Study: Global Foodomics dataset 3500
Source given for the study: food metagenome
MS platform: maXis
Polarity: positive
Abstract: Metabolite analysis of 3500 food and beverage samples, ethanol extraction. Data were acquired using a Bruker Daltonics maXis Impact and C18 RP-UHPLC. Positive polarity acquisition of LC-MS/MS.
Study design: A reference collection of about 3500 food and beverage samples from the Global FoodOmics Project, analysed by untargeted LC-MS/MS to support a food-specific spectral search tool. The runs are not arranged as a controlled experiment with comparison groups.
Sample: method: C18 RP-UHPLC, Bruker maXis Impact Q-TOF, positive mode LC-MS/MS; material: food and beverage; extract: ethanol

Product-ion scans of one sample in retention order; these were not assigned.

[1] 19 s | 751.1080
130.0845=100
622.0276=72
131.0897=12
623.0300=10
84.0788=6
129.0499=5
365.1041=3
540.0151=3

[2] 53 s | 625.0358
622.0291=100
623.0320=19
540.0054=12
477.9890=4
558.0165=4
393.9705=2
475.9933=2
455.9886=2

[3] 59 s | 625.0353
622.0285=100
623.0315=19
540.0056=12
477.9883=4
558.0163=4
393.9698=3
475.9929=3
455.9864=2

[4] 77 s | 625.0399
622.0286=100
623.0322=19
540.0056=11
477.9886=4
558.0173=4
393.9686=2
475.9932=2
455.9859=2

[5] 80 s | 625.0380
622.0290=100
623.0320=19
540.0061=12
477.9883=4
558.0164=4
475.9929=3
393.9702=3
455.9878=2

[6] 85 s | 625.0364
622.0291=100
623.0322=19
540.0061=12
477.9893=4
558.0168=4
393.9704=3
475.9940=3
455.9871=2

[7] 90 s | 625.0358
622.0290=100
623.0319=19
540.0062=12
477.9887=4
558.0162=4
475.9928=2
393.9701=2
455.9869=2

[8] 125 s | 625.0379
622.0288=100
623.0320=19
540.0055=12
477.9892=5
558.0164=4
475.9916=3
393.9703=2
455.9877=2

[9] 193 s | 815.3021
427.1271=100
428.1292=21
367.1040=15
429.1358=5
815.2996=4
433.1414=3
368.1085=3
411.1607=3

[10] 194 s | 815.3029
427.1266=100
428.1316=20
367.1054=19
411.1629=5
429.1307=4
815.3024=4
368.1133=3
433.1405=2

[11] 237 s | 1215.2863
317.0642=100
479.1179=33
318.0674=17
480.1203=8
319.0707=2
481.1255=2

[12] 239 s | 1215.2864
317.0648=100
479.1183=32
318.0681=15
480.1227=8
319.0691=3

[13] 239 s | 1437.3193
521.1077=100
323.0540=60
181.0484=39
522.1104=28
295.0583=18
324.0567=13
341.0651=12
493.1136=10
411.0714=7
523.1138=6
139.0371=6
313.0695=4
163.0370=4
182.0515=4
494.1131=4
231.0256=3
296.0609=3
135.0424=3
342.0694=2
297.0719=2

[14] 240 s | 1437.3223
521.1070=100
323.0538=65
181.0480=38
522.1108=30
295.0591=19
341.0637=14
493.1122=12
324.0574=12
523.1142=8
139.0376=5
411.0717=5
182.0516=4
135.0419=4
494.1150=4
313.0696=4
231.0284=3
296.0629=3
163.0367=3
325.0618=3
213.0161=2
342.0695=2
365.0637=2

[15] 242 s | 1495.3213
759.1538=100
760.1584=39
761.1622=11
521.1078=10
579.1093=6
522.1114=5
383.0746=4
163.0369=3
181.0479=2
323.0540=2

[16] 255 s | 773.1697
773.1703=100
383.0713=94
381.0573=61
593.1249=56
221.0398=32
575.1137=26
413.0828=24
384.0756=17
594.1373=15
139.0388=13
185.0212=10
631.0758=9
157.0801=9
235.0632=8
201.0170=8
414.0847=7
382.0647=7
267.1216=6
147.0424=6
395.0697=6
377.0666=6

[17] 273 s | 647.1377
647.1403=100
339.0461=55
331.0778=17
324.0219=14
317.0631=11
340.0498=10
147.0422=7
123.0401=5
391.0339=5
332.0826=3
644.0139=3
361.0249=3
409.0431=3
258.0034=2
193.0875=2

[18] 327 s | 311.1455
254.0554=100
282.0507=64
300.0609=23
226.0608=17
299.0528=14
121.0606=12
123.0407=12
123.0804=12
271.0579=12
136.0139=11
97.0646=7
127.0762=7
237.1051=7
309.1642=7
285.0373=7
108.0179=6
253.0991=6
119.0466=6
257.0439=6
165.0468=6
139.0069=5
309.1343=5
181.0774=5
121.0288=5
151.0759=5

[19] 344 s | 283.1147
242.0552=100
270.0513=51
109.0642=11
123.0761=8
243.0592=8
271.0562=7
213.0490=7
167.0329=7
149.0934=6
223.1035=6
119.0866=6
107.0846=5
149.0260=5
215.1095=5
181.0826=5
175.0242=5

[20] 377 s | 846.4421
437.1921=100
119.0841=29
415.2107=19
438.1951=12
135.0785=11
416.2141=7
281.1361=7
209.0767=3
137.0555=3
211.0989=2
429.2092=2
431.1869=2

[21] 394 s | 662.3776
285.1840=100
331.1896=88
286.1874=20
332.1928=19
267.1732=17
303.1945=17
243.1367=7
215.1052=6
289.1422=5
313.1790=4
268.1766=3
304.1978=3
191.1053=3
287.1927=3
333.1958=3
225.1261=3
275.1265=2
205.1207=2
245.1522=2

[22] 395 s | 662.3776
285.1840=100
331.1895=85
286.1875=20
332.1929=18
267.1734=17
303.1946=16
243.1368=7
215.1054=6
289.1426=6
313.1791=4
191.1051=4
268.1768=3
304.1980=3
287.1927=3
333.1959=3
225.1259=3
205.1210=2
275.1267=2
245.1521=2

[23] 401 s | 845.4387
469.2492=100
285.1836=87
515.2530=76
492.2528=74
492.7536=58
469.7517=54
515.7549=47
446.2467=44
470.2562=35
446.7496=29
447.2529=27
286.1871=24
493.2549=18
267.1718=18
447.7547=17
516.2577=17
331.1900=17
680.8484=16
680.3497=14
470.7546=13
517.2639=13
322.1685=12
699.3184=12
671.3254=12
313.1629=12
681.3510=10
501.2533=10
287.1974=9

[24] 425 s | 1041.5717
377.1692=100
378.1721=22
709.3687=11
710.3739=5
379.1749=2

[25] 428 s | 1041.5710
377.1692=100
378.1723=22
709.3687=12
710.3732=5
379.1743=3

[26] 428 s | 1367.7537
703.3527=100
704.3573=43
1035.5546=43
1036.5580=32
721.3632=14
705.3618=12
1037.5571=9
675.3571=9
722.3678=5
676.3601=3
1038.5681=3
706.3619=3
657.3501=3
707.3493=2

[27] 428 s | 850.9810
287.1996=100
495.2753=68
703.3516=57
518.2783=47
472.2728=43
495.7767=39
518.7778=35
472.7753=32
205.1204=24
449.2732=21
675.3594=21
704.3561=20
191.1052=20
288.2014=17
449.7744=17
519.2821=15
496.2794=15
473.2749=14
315.1915=10
657.3452=10
705.3614=10
338.1818=8
676.3605=8
123.0406=7
658.3591=6
206.1257=6
217.1195=5
450.2721=5

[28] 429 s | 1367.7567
703.3519=100
1035.5576=46
704.3593=39
1036.5574=31
721.3642=14
705.3586=12
1037.5616=10
675.3558=7
722.3703=6
1038.5660=4
657.3498=4
706.3663=3
658.3478=3
676.3580=2
707.3413=2
723.3644=2

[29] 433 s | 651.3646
337.1774=100
338.1829=32
197.0791=22
123.0406=19
209.0774=17
137.0572=16
193.0859=15
323.1465=12
345.1535=12
355.1855=11
205.1240=11
321.2377=10
335.1700=10
339.1406=10
421.2273=10
237.1093=10
335.2216=9
295.1136=9
249.1097=9
295.1482=8
253.1029=8
195.0988=8
191.1033=8
341.1626=8
223.0953=8
293.1352=7
351.1738=7
377.2717=7

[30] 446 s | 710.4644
369.2027=100
301.2154=99
302.2191=27
205.1206=9
323.1953=9
219.1362=8
367.1729=7
347.2163=6
237.1084=6
123.0399=5
365.1929=5
209.0774=4
391.1850=4
363.1792=4
181.0821=4
137.0563=3
370.2050=3
339.1389=3
293.1359=3
295.1537=3
197.0751=3
357.1480=3
397.1758=3
385.1887=2
179.0646=2
367.2121=2
361.1950=2
324.2056=2

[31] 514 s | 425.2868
425.2868=100
237.1068=10
123.0401=9
209.0780=9
235.1313=4
125.0189=4
163.0721=4
137.0954=4
137.0602=4
181.0859=3
295.1526=3
423.2035=3
223.0907=3
307.1517=3
365.1838=3
139.0711=3
109.1018=3
195.0601=2
279.1173=2
165.0902=2
107.0849=2
123.0795=2
219.0977=2
239.1238=2
179.1010=2
283.1147=2
111.0782=2
191.1076=2

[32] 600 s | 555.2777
123.0405=100
237.1093=65
181.0816=61
295.1128=53
209.0768=53
311.1449=50
137.0549=47
251.1242=42
195.0966=42
179.0665=36
221.1133=36
197.0758=33
295.1481=32
267.1154=31
283.1161=30
163.0703=29
193.0829=28
265.1012=27
253.1032=26
309.1317=25
235.1281=24
177.0869=24
277.1399=23
307.1519=22
239.0870=22
279.1163=22
293.1334=19
255.1192=19

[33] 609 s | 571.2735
123.0399=100
209.0769=65
237.1087=49
181.0813=46
197.0772=44
311.1467=43
295.1515=42
195.0968=39
137.0563=39
193.0814=38
255.1201=33
253.1038=32
251.1243=30
329.1562=30
221.1113=25
327.1392=24
325.1598=21
165.0507=21
283.1143=21
211.0930=20
235.1270=19
265.1390=19
297.1324=19
163.0706=19
179.1046=19
271.1121=19
179.0683=18
207.0979=17

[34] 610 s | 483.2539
123.0400=100
237.1081=69
209.0764=51
181.0821=48
295.1502=44
223.0928=35
251.1229=34
193.0818=33
137.0556=31
179.0666=28
123.0782=24
235.1300=23
97.0647=21
221.1161=21
253.1038=20
195.1002=20
253.1404=19
483.2489=19
293.1386=18
279.1171=16
277.1405=16
265.1034=15
267.1192=15
197.0763=15
481.2523=14
295.1182=14
113.0575=14
164.0808=13

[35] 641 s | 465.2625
465.2629=100
210.1003=45
211.1069=24
408.1927=19
123.0402=16
254.1511=14
106.0636=12
212.1162=11
123.0805=10
209.0772=10
237.1084=9
97.0636=9
407.1865=8
463.3015=7
279.1577=7
105.0443=6
193.0821=6
279.1192=6
181.0819=6
277.1400=6
163.0706=6
221.1197=6
109.1002=6
121.0986=5
422.2067=5
409.2007=5
198.0921=5
303.1499=5

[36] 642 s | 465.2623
465.2646=100
210.1013=47
211.1080=31
254.1521=18
123.0407=15
407.1856=13
303.1480=12
181.0823=12
408.1943=12
123.0797=11
237.1091=10
212.1147=9
223.0940=9
463.2266=8
106.0653=8
463.2607=7
295.1507=7
134.0706=7
123.1160=6
221.1109=6
409.2025=6
255.1565=6
97.0642=5
193.0832=5
177.0883=5
95.0830=5
179.0663=5
115.0749=5

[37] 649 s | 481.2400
479.2795=100
123.0398=58
237.1077=56
225.1227=43
224.1180=35
181.0826=26
179.0657=26
254.1526=25
123.0806=23
279.1191=22
235.1289=22
121.0615=21
193.0828=20
195.0979=20
177.0883=19
124.0853=18
221.1136=18
251.1244=17
179.1029=16
277.1390=15
307.1517=15
137.0532=15
267.1196=14
91.0539=14
226.1302=14
223.0931=13
253.1035=13
123.1143=13

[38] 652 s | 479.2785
479.2803=100
224.1172=34
225.1236=29
422.2086=19
237.1107=16
181.0844=14
91.0529=13
123.0401=13
226.1300=12
421.2050=11
193.0809=10
119.0583=10
195.0988=10
109.0990=9
123.1145=9
123.0796=9
254.1505=8
251.1230=7
177.0875=7
295.1504=7
197.0766=7
303.1463=7
165.0880=7
235.1291=6
423.2102=6
109.0629=6
106.0646=6
277.1402=6

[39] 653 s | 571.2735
123.0397=100
197.0774=65
137.0564=64
311.1467=51
209.0785=50
195.0986=47
295.1482=44
181.0832=44
237.1102=42
123.0798=34
329.1582=33
223.0915=32
267.1214=31
121.0601=30
139.0740=29
211.0939=28
177.0874=28
193.0833=27
255.1191=27
97.0636=27
323.1455=24
293.1352=24
251.0884=24
251.1231=23
125.0926=23
295.1161=23
325.1595=22
183.0612=21

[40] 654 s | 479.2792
479.2799=100
225.1236=27
224.1172=26
422.2086=18
254.1524=14
421.2027=10
226.1313=9
91.0530=9
303.1502=8
374.2217=8
181.0843=7
119.0603=6
193.0835=6
123.0397=6
123.0786=6
198.0884=5
134.0705=5
237.1067=5
423.2136=5
97.0631=5
209.0778=5
293.1348=4
207.0927=4
179.0680=4
180.0801=4
477.2736=4
171.0792=4
113.0584=4

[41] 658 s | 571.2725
123.0399=100
197.0766=56
181.0835=47
209.0784=46
237.1082=46
329.1575=43
179.1033=41
179.0662=41
195.0976=35
137.0560=32
211.0925=30
311.1451=30
193.0816=28
253.1034=27
283.1138=23
267.1196=22
569.4888=22
139.0718=21
251.1231=21
255.1160=20
137.0938=19
323.1432=19
121.0615=19
217.1005=18
571.2707=18
169.0832=18
163.0737=18
253.1406=17

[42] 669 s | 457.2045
123.0392=100
237.1094=54
197.0782=52
209.0755=44
123.0790=43
137.0567=41
195.0971=40
267.1189=38
255.1181=28
183.0612=27
97.0633=26
181.0800=24
109.0648=23
124.0865=22
169.0859=21
193.0813=21
455.2231=21
179.1032=20
151.0721=20
253.1389=19
124.0433=19
295.1459=18
113.0586=18
207.0972=17
179.0685=17
121.0608=17
137.0962=16
99.0447=15

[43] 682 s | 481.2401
479.2798=100
237.1065=42
181.0806=35
224.1176=35
123.0409=28
179.0660=24
195.0962=21
225.1241=21
251.1235=19
193.0829=19
295.1469=16
179.1019=16
251.0890=16
123.0779=15
253.1035=13
279.1182=13
111.0798=12
177.0870=12
137.0560=12
293.1343=12
221.1143=12
121.0616=11
123.1154=11
97.0628=11
209.0732=10
479.2245=10
277.1405=10
124.0849=9

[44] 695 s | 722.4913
551.3287=100
495.2658=87
607.3922=82
663.4526=56
552.3304=38
608.3936=38
685.4340=36
664.4547=25
599.5006=22
496.2677=22
439.2023=17
148.9957=9
686.4452=8
553.3373=8
595.4673=8
123.0409=8
600.5045=8
609.3945=6
197.0750=6
665.4618=5
209.0765=5
337.2726=5
263.2350=5
596.4738=5
722.4892=5
497.2719=4
440.2055=4
193.0828=4

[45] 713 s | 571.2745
123.0398=100
137.0552=55
237.1083=48
197.0780=47
181.0829=45
329.1570=43
209.0751=42
311.1461=39
267.1161=34
193.0815=31
123.0792=30
195.0965=28
255.1183=26
179.1038=23
223.0939=23
295.1494=23
569.2898=22
251.1242=22
297.1333=21
269.1353=20
323.1436=19
325.1594=18
217.1043=18
153.0497=17
211.0925=17
253.1017=16
313.1609=15
293.1696=15

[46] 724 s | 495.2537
123.0395=100
237.1071=62
251.1241=59
493.2270=44
193.0813=41
137.0554=37
195.0989=35
179.0673=34
197.0772=32
123.0789=32
293.1337=31
267.1186=29
209.0772=28
223.0917=27
495.2498=25
179.1022=25
181.0827=25
153.0518=24
235.0941=20
121.0605=20
277.1423=19
124.0458=18
295.1537=17
221.1118=17
235.1277=17
165.0896=17
165.0508=17
132.1021=17

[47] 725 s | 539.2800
282.2776=100
123.0408=31
295.1155=20
237.1082=19
283.2816=18
299.3023=18
295.1494=17
181.0832=17
281.2957=16
235.1298=16
209.0773=14
137.0551=14
195.0975=14
251.1239=13
193.0820=13
537.2587=11
253.1023=11
197.0779=11
267.1170=10
293.1685=10
179.0654=9
123.0801=9
223.0928=9
281.0957=9
323.1462=8
539.2780=8
311.1509=8
297.1322=8

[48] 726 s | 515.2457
123.0398=100
137.0555=60
209.0757=51
237.1089=46
197.0786=40
195.0984=39
295.1499=29
181.0807=29
267.1180=27
165.0493=25
179.0677=25
193.0814=23
235.1259=23
223.0946=23
121.0614=23
255.1207=20
207.0992=19
179.1028=19
271.1141=18
221.1134=18
211.0919=18
251.1239=18
297.1263=17
311.1442=16
325.1615=16
283.1151=16
239.0872=15
177.0863=15

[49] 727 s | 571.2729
123.0400=100
181.0812=76
329.1545=67
237.1077=66
197.0765=63
137.0551=48
209.0760=47
311.1442=42
179.0664=41
223.0921=37
569.2930=36
195.0965=34
323.1444=34
193.0810=32
253.1048=32
325.1615=29
255.1173=28
235.1282=28
293.1368=27
295.1501=27
267.1192=26
211.0945=24
153.0512=23
251.1218=23
121.0606=22
221.1120=22
309.1276=21
295.1139=21

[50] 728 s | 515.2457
123.0407=100
237.1076=61
209.0773=50
137.0553=48
197.0765=46
181.0821=46
271.1139=43
255.1210=40
193.0817=31
179.0676=28
251.1219=28
253.1399=27
211.0926=26
195.0990=26
513.2632=26
325.1597=25
283.1140=25
295.1507=24
309.1668=22
217.1049=22
183.0625=22
179.1027=21
239.0897=21
269.1344=21
123.0771=20
177.0875=20
251.0858=19
357.1514=19

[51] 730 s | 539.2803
282.2789=100
123.0401=73
237.1079=60
209.0770=40
295.1505=37
295.1141=36
193.0827=31
223.0931=31
181.0814=31
537.2447=28
235.1292=27
283.2794=26
197.0771=24
251.1216=22
293.1325=21
539.2787=20
279.1178=20
281.2936=19
267.1178=19
323.1468=18
177.0881=18
307.1504=18
281.1352=18
283.1132=18
235.0914=18
121.0608=17
299.3065=16
179.0636=16
